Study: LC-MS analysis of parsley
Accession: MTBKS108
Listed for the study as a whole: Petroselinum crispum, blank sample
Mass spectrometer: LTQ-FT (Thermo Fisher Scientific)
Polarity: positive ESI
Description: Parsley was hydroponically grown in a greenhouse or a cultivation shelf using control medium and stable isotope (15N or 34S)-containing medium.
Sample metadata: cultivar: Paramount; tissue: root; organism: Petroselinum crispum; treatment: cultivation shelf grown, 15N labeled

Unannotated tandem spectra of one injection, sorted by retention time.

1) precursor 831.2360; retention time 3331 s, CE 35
strong (>30%): 271.1454 519.1067
medium (5-30%): 433.1447 547.2501 565.2207 583.2490 813.2788
weak (<5%): 272.1217 313.2757 475.1679 520.2617 745.1955 777.0975 795.4390

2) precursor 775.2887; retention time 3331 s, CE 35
strong (>30%): 721.2280 739.2761 757.3611
medium (5-30%): 447.2630 591.2819 609.2458 627.3710 644.6412 645.4221 699.3831 720.2337 738.4494 743.1243 756.4427

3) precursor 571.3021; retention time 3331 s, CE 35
strong (>30%): 553.4494
medium (5-30%): 319.3556 390.3318 393.4495 421.4180 422.2928 423.2595 451.2981 469.2941 535.3500 552.4242
weak (<5%): 357.2856 375.3449 389.3030

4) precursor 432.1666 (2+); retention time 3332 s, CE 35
strong (>30%): 358.1366 367.0842
medium (5-30%): 315.0474 394.1096 423.2571 553.2757
weak (<5%): 180.9814 277.1491 293.1690 311.1450 405.3295 422.5930 585.2712 733.2633

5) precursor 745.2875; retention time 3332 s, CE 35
strong (>30%): 417.3941 597.3236 615.2842 726.2958 727.3846
medium (5-30%): 416.7878 435.3213 569.4129 579.3862 614.4760 668.2686 669.4230 708.3065 709.3951

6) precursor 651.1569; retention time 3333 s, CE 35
strong (>30%): 271.0814 519.1412
medium (5-30%): 433.1986 565.1417
weak (<5%): 403.2477 475.1945

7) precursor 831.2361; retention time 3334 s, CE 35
strong (>30%): 271.0756 519.1686
medium (5-30%): 433.0289 547.2734 565.3280 583.2024 745.2513 813.2773
weak (<5%): 313.2243 475.2189 501.2147 777.2405 795.1657 812.4959

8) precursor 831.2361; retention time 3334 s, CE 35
strong (>30%): 271.0901 519.1489
medium (5-30%): 272.1799 433.2522 520.1383 565.2746 583.3143 745.1495 813.2099 814.2842
weak (<5%): 313.1170 475.1661 547.3302 795.1805

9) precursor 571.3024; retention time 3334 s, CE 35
strong (>30%): 553.3472
medium (5-30%): 319.2664 389.2864 390.3073 393.4443 421.4693 422.3490 423.2826 451.3544 469.4487 552.4765
weak (<5%): 349.4020 385.4075 535.4791

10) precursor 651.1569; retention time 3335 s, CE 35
strong (>30%): 271.1235 272.1923 519.1745 520.2016
medium (5-30%): 565.1006
weak (<5%): 403.0754 433.1072 475.2585 566.2392 633.4474

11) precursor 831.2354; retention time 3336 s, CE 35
strong (>30%): 271.1060 519.1627
medium (5-30%): 547.2150 565.3339 583.2144 813.2308
weak (<5%): 313.1871 433.1578 475.2275 745.1965 777.2629 795.2521 812.5887

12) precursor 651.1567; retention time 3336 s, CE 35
strong (>30%): 271.0649 519.2123
weak (<5%): 403.2086 433.1046 475.1772 565.1377

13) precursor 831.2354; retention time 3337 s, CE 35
strong (>30%): 271.0769 519.1598
medium (5-30%): 272.1889 433.1084 520.2681 565.1993 583.2139 813.2004
weak (<5%): 313.1974 475.1417 547.1865 745.1993 795.2354 814.2372

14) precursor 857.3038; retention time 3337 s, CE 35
strong (>30%): 283.1577 725.2522 812.7956 839.2297
medium (5-30%): 499.3832 519.1553 548.9457 621.0554 659.4636 709.2416 727.5236 742.9066 771.2635 845.5965

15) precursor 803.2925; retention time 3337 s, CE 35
strong (>30%): 654.8108 655.4359 673.2867 784.4911 785.3329
medium (5-30%): 259.2829 551.3657 569.3015 579.3342 597.3874 637.4462 672.3322 727.3257 767.4161

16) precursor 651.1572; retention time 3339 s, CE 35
strong (>30%): 271.0872 519.1710
weak (<5%): 403.1839 433.1697 475.1898 565.1883 633.2961

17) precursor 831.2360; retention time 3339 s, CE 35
strong (>30%): 271.1234 519.1667
medium (5-30%): 272.1741 433.0954 520.2840 547.2288 565.2269 583.2021 813.1767 814.3286
weak (<5%): 313.1190 475.1989 745.1968 795.2061

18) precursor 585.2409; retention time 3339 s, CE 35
strong (>30%): 567.3172
medium (5-30%): 207.0829 309.1917 315.2321 319.2608 381.1664 419.3480 427.3855 437.3286 439.3465 455.2863 509.3184 549.4146 566.4578

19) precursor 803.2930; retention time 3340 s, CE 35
strong (>30%): 655.3711 673.4012 784.2980 785.3513
medium (5-30%): 491.2939 509.3196 569.4070 579.2681 597.3277 637.3196 654.5780 672.4100 727.2891 767.4671

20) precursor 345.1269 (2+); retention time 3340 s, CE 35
strong (>30%): 153.0712 300.1346 336.0479 446.9359
medium (5-30%): 130.9757 277.0690 284.2295 301.1902 311.2325 313.0528 322.1355 327.2038 379.2710 559.2505

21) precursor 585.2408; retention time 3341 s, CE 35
strong (>30%): 567.3583
medium (5-30%): 291.2788 309.2178 315.2803 319.1721 333.2802 381.2957 419.3980 437.3209 439.3392 455.3209 509.3040 549.4247 566.5644

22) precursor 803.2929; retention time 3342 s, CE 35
strong (>30%): 655.3655 673.3024 784.3298 785.3027
medium (5-30%): 259.2224 569.3120 579.3659 596.7740 597.4225 637.3471 654.3542 672.4218 727.2866 767.3738

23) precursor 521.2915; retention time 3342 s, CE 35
strong (>30%): 391.3708
medium (5-30%): 373.3421 390.4557 503.3105
weak (<5%): 341.3213 359.4216 453.4622 471.3498

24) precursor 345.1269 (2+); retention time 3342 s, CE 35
strong (>30%): 153.0289 300.0292 327.2961 336.0231 447.0518
medium (5-30%): 130.9931 277.2045 284.1021 301.1691 311.2018 313.0452 322.1810 326.2680 446.1280

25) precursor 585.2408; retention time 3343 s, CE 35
strong (>30%): 439.2720 568.3129 569.2953
medium (5-30%): 259.2068 420.4624 421.2731 438.2137 457.2471 493.3589 551.3132
weak (<5%): 277.1984 456.3328 510.2921 550.3547

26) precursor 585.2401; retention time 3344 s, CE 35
strong (>30%): 419.3194 567.3209
medium (5-30%): 309.1797 315.1626 333.2009 381.3474 401.3571 427.3323 437.2889 439.2196 455.2560 509.2144 549.3928 566.4459

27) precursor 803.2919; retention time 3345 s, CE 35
strong (>30%): 655.2989 673.2510 785.3052 786.3981
medium (5-30%): 259.2311 569.3465 579.2816 580.2683 597.2498 656.3829 674.3829 727.2811 767.4045
weak (<5%): 637.3019

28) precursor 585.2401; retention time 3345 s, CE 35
strong (>30%): 439.3385 568.3810 569.3919
medium (5-30%): 259.3047 420.2962 421.2945 438.3406 457.2576 550.3422 551.2906
weak (<5%): 277.1617 456.3035 493.3340 511.2175

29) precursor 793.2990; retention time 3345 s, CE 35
strong (>30%): 757.2483 775.3967
medium (5-30%): 627.3849 644.8868 645.5165 663.3535 743.3611 774.3181
weak (<5%): 626.7169 717.3073 721.2305 739.2515

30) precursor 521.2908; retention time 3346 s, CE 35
strong (>30%): 391.2772
medium (5-30%): 503.3967
weak (<5%): 341.3643 359.2781 373.3973 453.3912 471.4764

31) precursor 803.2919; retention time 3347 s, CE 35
strong (>30%): 655.3359 673.3004 785.2905
medium (5-30%): 259.2783 569.3165 579.3376 597.2590 637.3636 656.3909 674.3192 727.3248 767.3563 786.3002
weak (<5%): 709.3115

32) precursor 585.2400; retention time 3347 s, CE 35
strong (>30%): 568.3140 569.3032
medium (5-30%): 259.1961 420.3205 421.3156 438.4023 439.2878 456.4464 457.3228 511.3706 550.2979 551.3973
weak (<5%): 277.2601 311.1247

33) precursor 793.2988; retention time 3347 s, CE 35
strong (>30%): 627.3697 645.4091 757.4634 775.3112
medium (5-30%): 663.4130 739.3099 743.3856 756.7540 774.5081
weak (<5%): 591.4153 644.7686 662.6177 717.3175 725.2911

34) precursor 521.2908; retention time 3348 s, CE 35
strong (>30%): 391.3369 392.3348
medium (5-30%): 503.4206 504.4603
weak (<5%): 359.3052 360.3928 373.2926 374.2809 453.3359 454.3532 472.4216 489.5428 490.4940

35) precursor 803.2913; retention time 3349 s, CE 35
strong (>30%): 655.3298 673.2814 785.3288
medium (5-30%): 259.2857 569.2239 579.2457 580.3404 597.3090 637.2277 656.3556 674.3055 727.3380 767.4240 786.3264

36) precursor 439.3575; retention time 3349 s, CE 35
strong (>30%): 191.1551 365.1104 374.0229
medium (5-30%): 217.1612 245.3090 247.1263 249.1257 311.1518 365.7882 374.8767 393.3923 401.1753 421.2569 430.0883

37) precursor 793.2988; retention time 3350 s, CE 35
strong (>30%): 627.3468 645.3589 757.5179 774.6320 775.3508
medium (5-30%): 663.2823 739.3055 743.3854 756.8826
weak (<5%): 613.4821 644.4844 717.4719 725.5126 742.3599

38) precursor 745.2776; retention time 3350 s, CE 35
strong (>30%): 596.3304 597.3821 614.3273 615.2621 726.3931 727.3118
medium (5-30%): 343.1664 427.1745 579.2819 613.4520 668.3038 669.4381 708.7152 709.4562

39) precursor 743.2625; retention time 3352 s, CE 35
strong (>30%): 343.2508 595.2567 612.8170 613.4329 725.2896
medium (5-30%): 342.3442 433.3538 509.2899 667.2551 724.5328
weak (<5%): 311.1757 563.3997 577.4245 707.3803

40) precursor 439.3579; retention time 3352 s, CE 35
strong (>30%): 191.1526 203.1450 365.1357 374.1003 421.2362
medium (5-30%): 201.1729 217.2518 247.1111 249.1862 311.1324 365.8702 374.7375 401.0315 430.1461

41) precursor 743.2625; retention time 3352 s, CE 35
strong (>30%): 596.3503 597.3011 614.3394 615.2928 727.3429
medium (5-30%): 427.2075 435.2754 467.2922 579.4064 613.3245 669.3752 708.7908 709.5015 726.2631

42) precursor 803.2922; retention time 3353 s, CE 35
strong (>30%): 581.3848 656.2130 657.2836 674.3591 675.3670 786.3200 787.3361
medium (5-30%): 563.3330 580.5157 598.3610 639.4139 711.4431 729.3334 769.4001

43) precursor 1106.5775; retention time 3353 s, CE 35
strong (>30%): 929.9799 1088.1980
medium (5-30%): 689.4515 1020.4323 1026.0980

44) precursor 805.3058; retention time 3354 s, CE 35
strong (>30%): 581.2825 656.4615 657.3293 674.4484 675.4404 786.2999 787.3524
medium (5-30%): 563.3206 580.4037 638.4446 639.3864 711.4177 729.3624 769.3276

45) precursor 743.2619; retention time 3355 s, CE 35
strong (>30%): 343.1979 594.8742 595.4828 612.7455 613.4620 725.2845
medium (5-30%): 342.2310 433.2347 509.2723 667.2851 724.3965
weak (<5%): 415.2145 577.2778 649.2801

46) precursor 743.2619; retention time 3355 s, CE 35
strong (>30%): 596.4468 597.3364 614.3176 615.3565 709.3467 727.3532
medium (5-30%): 427.2426 435.3696 467.2803 579.4262 595.4880 613.4657 669.3089 726.2382

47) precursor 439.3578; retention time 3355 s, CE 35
strong (>30%): 191.1735 365.3367 374.4205
medium (5-30%): 201.1951 203.2330 217.2361 249.1425 311.1871 373.6733 393.4362 401.1442 421.3215 429.9974 430.7251

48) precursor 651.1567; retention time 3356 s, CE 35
strong (>30%): 271.0895 272.1750 519.1660 520.2080
medium (5-30%): 565.1039
weak (<5%): 433.1887 434.1690 566.1308 633.2596

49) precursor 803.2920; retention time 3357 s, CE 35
strong (>30%): 581.2966 656.4858 657.3547 675.3507 786.3401 787.3165
medium (5-30%): 535.3430 563.1558 580.3522 639.3392 674.3386 711.3812 729.3725 769.3634

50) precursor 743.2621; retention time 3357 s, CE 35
strong (>30%): 343.2057 595.2966 613.3698 725.3127
medium (5-30%): 433.3300 509.3484 594.5338 612.5085 667.3679 724.2680
weak (<5%): 465.3699 573.3986 577.3641 707.4056

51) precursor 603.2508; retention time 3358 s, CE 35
strong (>30%): 437.3375 455.2952 473.2860 585.2481
medium (5-30%): 247.0464 315.1429 327.0942 345.1946 369.2271 457.3074 475.0900 527.3737 567.3824 584.5233

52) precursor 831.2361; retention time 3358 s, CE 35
strong (>30%): 271.0610 519.1344
medium (5-30%): 433.1702 565.1448 583.3500 812.5208 813.2775
weak (<5%): 501.3730 546.9336 745.2214

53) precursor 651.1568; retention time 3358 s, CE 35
strong (>30%): 271.0740 272.1681 519.1322 520.2460
weak (<5%): 433.3172 434.2002 501.2615 565.1241 566.1289 633.3485 634.2982

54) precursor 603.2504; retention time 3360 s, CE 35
strong (>30%): 437.2521 455.3003 473.3223 585.2677
medium (5-30%): 247.0385 315.0924 327.1693 345.2095 445.1830 457.2236 475.1818 527.3350 567.4154 584.5836

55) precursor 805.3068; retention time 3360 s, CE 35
strong (>30%): 581.2213 657.2960 675.2881 787.3307
medium (5-30%): 563.2357 582.2253 639.2328 640.3719 658.2881 676.3506 711.3001 729.2855 769.3492 788.4105

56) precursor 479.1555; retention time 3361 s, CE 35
strong (>30%): 231.0256
medium (5-30%): 174.8915
weak (<5%): 461.3606

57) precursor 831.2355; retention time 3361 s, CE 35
strong (>30%): 271.2000 519.1433
medium (5-30%): 433.1592 565.2488 583.2374 813.1497
weak (<5%): 313.1338 475.0737 501.1745 547.3655 561.2376 716.4066 777.1284 812.1916

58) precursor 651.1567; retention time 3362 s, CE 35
strong (>30%): 271.0726 519.1766
medium (5-30%): 565.1895
weak (<5%): 433.0751 475.0571

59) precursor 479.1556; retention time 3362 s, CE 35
strong (>30%): 231.0575
medium (5-30%): 175.0317
weak (<5%): 461.3225

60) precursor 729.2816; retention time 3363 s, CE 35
strong (>30%): 581.3392 711.4224
medium (5-30%): 419.2753 549.4173 563.2936 580.3261 599.4606 635.4300 710.4967
weak (<5%): 369.1757 477.3369 499.1436 541.4302 653.3115
